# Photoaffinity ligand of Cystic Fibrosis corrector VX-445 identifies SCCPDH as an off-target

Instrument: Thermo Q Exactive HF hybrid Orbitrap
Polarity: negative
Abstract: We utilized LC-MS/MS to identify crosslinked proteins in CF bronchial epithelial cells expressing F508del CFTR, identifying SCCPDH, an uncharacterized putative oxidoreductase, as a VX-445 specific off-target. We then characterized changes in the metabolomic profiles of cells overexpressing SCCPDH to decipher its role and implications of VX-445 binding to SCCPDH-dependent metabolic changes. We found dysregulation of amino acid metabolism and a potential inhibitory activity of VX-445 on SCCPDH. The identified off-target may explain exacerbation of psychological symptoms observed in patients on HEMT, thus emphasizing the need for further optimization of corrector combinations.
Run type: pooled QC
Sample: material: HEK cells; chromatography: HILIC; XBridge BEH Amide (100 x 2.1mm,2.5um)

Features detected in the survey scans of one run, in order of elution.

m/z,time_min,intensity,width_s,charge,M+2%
116.928,10.55,1.7e5,3,-,-
262.922,10.55,2.4e4,11,-,-
232.932,10.56,2.9e4,17,-,-
90.010,10.56,5.3e4,4,-,-
91.030,10.57,2.7e4,2,-,-
96.960,10.58,1.4e5,2,-,-
132.867,10.59,6.2e4,9,-,-
91.030,10.59,2.5e4,1,-,-
96.960,10.60,1.2e5,1,-,-
259.023,10.61,4.5e4,8,-,-
91.030,10.61,2.8e4,1,-,-
91.030,10.62,2.7e4,3,-,-
96.960,10.64,9.5e4,3,-,-
132.867,10.65,5.9e4,5,-,-
107.025,10.66,4.7e4,21,-,-
91.030,10.67,3.1e4,2,-,-
116.928,10.68,1.7e5,2,-,-
134.047,10.69,4.8e4,5,-,-
89.025,10.69,1.7e5,1,-,-
90.010,10.70,5.7e4,8,-,-
106.041,10.70,6.3e4,6,-,-
95.025,10.71,3.3e4,8,-,-
134.047,10.71,5.1e4,6,-,-
91.030,10.71,3.0e4,3,-,-
96.960,10.72,8.5e4,1,-,-
132.867,10.72,6.5e4,1,-,-
107.025,10.73,5.1e4,3,-,-
91.030,10.74,2.7e4,1,-,-
116.928,10.74,1.6e5,1,-,-
196.894,10.74,3.7e4,31,-,-
194.946,10.75,5.9e4,34,-,-
425.081,10.77,2.2e4,6,-,-
91.030,10.78,3.1e4,2,-,-
191.019,10.79,4.2e4,29,-,-
158.978,10.80,1.4e5,18,-,-
91.030,10.80,2.8e4,2,-,-
116.928,10.81,1.7e5,4,-,-
91.030,10.83,2.9e4,3,-,-
336.888,10.85,1.9e4,27,-,-
132.867,10.86,6.9e4,8,-,-
